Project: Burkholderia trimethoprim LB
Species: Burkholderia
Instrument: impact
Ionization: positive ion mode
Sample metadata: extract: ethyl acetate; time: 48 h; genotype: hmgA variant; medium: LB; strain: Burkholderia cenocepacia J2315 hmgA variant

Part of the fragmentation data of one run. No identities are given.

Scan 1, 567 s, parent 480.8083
[217.114,62];[244.215,50];[249.124,29];[269.129,20];[310.191,33];[313.204,100];[313.706,35];[344.209,37];[414.208,27];[432.218,26]

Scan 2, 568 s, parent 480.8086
[208.109,19];[212.200,16];[217.114,56];[244.216,52];[249.125,15];[313.205,100];[313.707,39];[344.210,41];[414.210,25];[432.219,24]

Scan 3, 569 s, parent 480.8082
[157.147,16];[208.108,15];[217.115,72];[244.215,47];[313.205,100];[313.707,39];[344.210,37];[344.713,17];[414.206,26];[432.218,30]

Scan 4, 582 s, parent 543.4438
[157.146,10];[224.237,70];[225.241,11];[227.212,5];[244.215,34];[270.243,100];[271.246,17]

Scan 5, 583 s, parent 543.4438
[95.086,4];[157.146,10];[224.238,77];[225.241,13];[227.212,6];[244.215,28];[270.243,100];[271.246,16]

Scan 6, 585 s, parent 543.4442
[157.146,10];[212.201,6];[224.237,71];[225.241,11];[227.212,5];[244.215,27];[270.243,100];[271.246,17]

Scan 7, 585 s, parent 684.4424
[107.085,5];[119.086,100];[120.089,9];[135.080,33];[224.238,29];[270.244,25];[281.138,10];[326.208,5];[415.212,43];[416.215,9]

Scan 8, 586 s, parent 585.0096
[224.237,18];[270.243,35];[330.172,9];[443.017,7];[474.992,33];[475.997,14];[491.023,25];[522.992,7];[555.365,11];[585.013,100]

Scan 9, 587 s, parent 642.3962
[119.049,24];[224.238,85];[225.241,15];[237.112,12];[270.243,100];[271.247,19];[317.115,7];[373.177,6];[376.260,22];[377.264,5]

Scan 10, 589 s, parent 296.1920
[95.034,16];[108.042,13];[144.044,11];[179.128,61];[211.118,48];[223.142,72];[234.182,33];[266.197,27];[294.204,100];[296.195,34]

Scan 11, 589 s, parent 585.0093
[224.238,12];[270.244,12];[312.159,8];[474.992,32];[475.996,14];[491.023,20];[492.027,7];[522.996,7];[555.366,10];[585.013,100]

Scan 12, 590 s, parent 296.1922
[95.033,16];[108.042,18];[122.057,14];[179.128,59];[211.119,42];[223.143,63];[234.183,28];[266.198,27];[294.205,100];[296.195,32]

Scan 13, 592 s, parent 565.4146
[223.142,4];[234.183,19];[294.205,100];[295.208,9];[296.196,14]

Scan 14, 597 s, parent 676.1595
[289.980,100];[290.982,15];[291.977,14]

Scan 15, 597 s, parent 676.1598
[289.980,100];[290.983,14];[291.977,14]

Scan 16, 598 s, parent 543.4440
[95.085,7];[157.146,15];[212.200,9];[224.237,76];[225.241,13];[227.213,4];[244.215,34];[245.216,4];[270.243,100];[271.247,16]

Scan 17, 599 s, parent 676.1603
[289.980,100];[290.983,13];[291.976,13]

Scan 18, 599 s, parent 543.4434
[95.085,5];[109.101,4];[157.147,12];[212.201,8];[224.238,71];[225.242,13];[227.211,6];[244.215,31];[270.243,100];[271.247,16]

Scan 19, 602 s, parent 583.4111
[95.034,20];[108.042,13];[122.058,11];[179.128,40];[211.118,32];[223.142,71];[296.195,100];[297.198,16];[310.211,93];[311.214,15]

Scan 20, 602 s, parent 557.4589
[86.060,6];[157.146,21];[224.237,73];[225.241,12];[241.229,8];[244.216,7];[258.231,39];[259.232,5];[270.243,100];[271.246,16]

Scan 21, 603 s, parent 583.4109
[95.034,28];[108.042,17];[122.058,10];[179.128,41];[211.118,33];[223.142,75];[296.195,98];[297.200,13];[310.210,100];[311.215,14]

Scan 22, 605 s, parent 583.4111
[95.034,20];[108.042,16];[179.128,40];[211.119,26];[223.142,72];[266.196,11];[296.195,92];[297.199,15];[310.211,100];[311.213,14]

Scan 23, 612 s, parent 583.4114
[95.034,10];[179.128,18];[211.118,11];[223.142,27];[237.159,11];[294.205,100];[295.208,27];[296.195,59];[310.211,60];[311.215,10]

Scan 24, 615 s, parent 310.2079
[95.034,48];[108.042,32];[122.057,19];[179.129,24];[193.144,95];[223.143,28];[225.134,74];[237.158,100];[280.212,48];[310.211,74]

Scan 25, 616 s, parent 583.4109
[95.034,23];[108.042,16];[179.129,30];[211.118,20];[223.143,43];[237.158,28];[294.205,28];[296.195,100];[310.211,99];[311.214,15]

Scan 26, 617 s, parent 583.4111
[95.035,16];[179.128,24];[211.119,18];[223.142,37];[237.158,23];[270.231,15];[284.259,19];[294.205,16];[296.195,94];[310.211,100]

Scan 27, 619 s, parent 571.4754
[95.086,5];[157.147,5];[171.162,9];[238.253,56];[239.257,9];[241.228,6];[258.231,45];[259.234,6];[284.259,100];[285.263,16]

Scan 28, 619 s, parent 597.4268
[95.034,14];[179.128,7];[193.144,17];[223.142,12];[225.134,13];[237.158,31];[280.213,11];[284.260,7];[310.211,100];[311.214,13]

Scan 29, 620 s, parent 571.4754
[95.086,5];[157.147,5];[171.162,8];[238.253,59];[239.257,10];[241.228,6];[258.231,41];[259.234,6];[284.259,100];[285.263,18]

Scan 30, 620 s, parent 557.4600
[95.086,6];[157.146,13];[212.202,7];[227.212,6];[238.253,61];[239.257,11];[244.215,37];[245.218,5];[284.259,100];[285.263,15]

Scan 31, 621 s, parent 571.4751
[95.086,6];[157.147,6];[171.162,8];[238.253,62];[239.257,10];[241.228,7];[258.230,38];[259.234,5];[284.259,100];[285.263,19]

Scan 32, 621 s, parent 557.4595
[95.086,7];[157.146,11];[212.202,5];[227.212,6];[238.254,62];[239.257,11];[244.215,35];[245.219,5];[284.259,100];[285.263,17]

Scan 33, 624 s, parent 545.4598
[86.060,4];[157.147,12];[226.253,100];[227.212,6];[227.257,17];[244.215,40];[245.219,5];[272.259,93];[273.263,17]

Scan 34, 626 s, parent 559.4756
[157.146,12];[226.253,100];[227.257,16];[238.253,20];[244.215,13];[258.231,45];[272.259,92];[273.262,15];[284.259,32];[285.262,11]

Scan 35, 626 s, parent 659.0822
[226.254,28];[230.997,35];[244.977,35];[260.001,19];[266.032,47];[272.259,21];[376.262,8];[492.043,9];[525.025,10];[659.087,100]

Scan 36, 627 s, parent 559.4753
[157.147,9];[171.162,6];[226.253,100];[227.257,18];[241.228,7];[258.231,45];[259.235,7];[272.259,99];[273.262,16];[284.259,12]

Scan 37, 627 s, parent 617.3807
[226.253,100];[227.257,14];[272.259,98];[273.263,14];[346.135,16];[348.132,7]

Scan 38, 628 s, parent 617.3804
[226.254,100];[227.257,14];[272.259,98];[273.262,15];[346.135,15];[348.132,6]

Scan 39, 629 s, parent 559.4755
[86.060,5];[157.146,9];[171.162,6];[226.254,100];[227.257,16];[241.229,8];[258.231,34];[259.234,5];[272.259,75];[273.263,13]

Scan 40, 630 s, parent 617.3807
[226.253,100];[227.257,15];[272.259,90];[273.262,14];[346.135,15];[348.133,7]

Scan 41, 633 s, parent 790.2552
[226.254,100];[227.020,5];[227.257,13];[261.008,56];[262.011,7];[263.004,6];[272.259,98];[273.263,15];[471.007,6];[519.011,6]

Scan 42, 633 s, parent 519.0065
[199.025,27];[211.997,15];[226.254,24];[227.020,23];[245.984,10];[261.008,100];[262.011,9];[263.003,11];[272.258,17];[471.007,10]

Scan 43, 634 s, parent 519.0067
[199.026,28];[211.997,12];[226.254,22];[227.020,21];[245.985,12];[261.008,100];[262.011,12];[263.006,11];[272.260,13];[471.008,11]

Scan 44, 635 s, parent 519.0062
[199.025,23];[211.996,13];[226.254,20];[227.020,18];[245.985,9];[261.008,100];[262.011,12];[272.259,18];[409.980,11];[471.007,14]

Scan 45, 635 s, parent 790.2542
[226.253,100];[227.020,6];[227.257,14];[261.008,60];[262.011,6];[263.003,5];[272.259,91];[273.262,14];[471.007,5];[519.009,5]

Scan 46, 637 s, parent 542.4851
[83.073,8];[99.092,52];[226.254,98];[227.257,10];[244.215,24];[253.228,21];[254.236,24];[271.239,79];[272.259,100];[273.263,11]

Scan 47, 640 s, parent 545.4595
[99.092,9];[157.147,15];[226.254,100];[227.212,6];[227.257,17];[244.215,44];[245.218,6];[271.239,10];[272.259,98];[273.263,17]

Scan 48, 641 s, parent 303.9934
[222.005,27];[224.020,10];[239.962,8];[253.977,6];[254.985,24];[255.992,25];[256.999,10];[273.949,22];[288.971,8];[303.996,100]

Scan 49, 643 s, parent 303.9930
[222.004,17];[223.012,10];[224.020,6];[241.977,14];[254.984,12];[255.992,21];[257.000,22];[273.949,13];[288.973,6];[303.996,100]

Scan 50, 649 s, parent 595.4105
[106.027,32];[179.128,18];[211.118,11];[223.143,23];[237.134,13];[249.159,33];[266.198,10];[296.196,73];[322.212,100];[323.215,18]

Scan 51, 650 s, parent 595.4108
[106.027,35];[134.057,12];[179.129,20];[205.145,15];[223.142,28];[237.133,17];[249.158,40];[296.195,62];[322.211,100];[323.214,18]

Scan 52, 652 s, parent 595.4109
[106.027,21];[179.128,16];[205.144,10];[211.119,9];[223.142,25];[237.135,15];[249.157,34];[296.195,69];[322.211,100];[323.215,17]

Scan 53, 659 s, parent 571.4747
[157.146,10];[223.141,7];[244.214,29];[252.268,84];[253.271,14];[270.230,9];[296.194,19];[297.198,8];[298.274,100];[299.278,18]

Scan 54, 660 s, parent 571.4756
[157.146,12];[223.142,5];[227.212,6];[244.214,26];[252.268,83];[253.272,16];[270.231,5];[296.194,14];[298.274,100];[299.277,18]

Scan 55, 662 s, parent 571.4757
[157.146,10];[223.142,5];[227.213,5];[244.214,27];[252.268,98];[253.272,18];[296.195,12];[298.274,100];[299.278,19]

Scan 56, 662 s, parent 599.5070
[183.161,5];[252.268,84];[253.271,16];[270.229,18];[272.246,22];[273.250,4];[296.195,9];[298.274,100];[299.277,23];[324.225,10]

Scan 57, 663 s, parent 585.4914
[157.146,8];[223.142,5];[241.228,7];[252.268,87];[253.272,16];[258.230,28];[296.192,11];[298.274,100];[299.278,18];[310.211,7]

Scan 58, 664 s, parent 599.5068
[185.177,9];[252.268,81];[253.271,15];[255.243,6];[272.245,34];[273.249,4];[296.195,6];[298.273,100];[299.277,21];[324.226,6]

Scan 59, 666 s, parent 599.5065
[73.052,5];[86.060,5];[142.122,7];[185.177,22];[252.268,80];[253.272,15];[255.243,13];[272.245,79];[298.273,100];[299.277,19]

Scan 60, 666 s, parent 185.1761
[72.081,8];[86.060,5];[100.075,26];[128.107,11];[142.122,100];[143.126,9];[156.138,6]
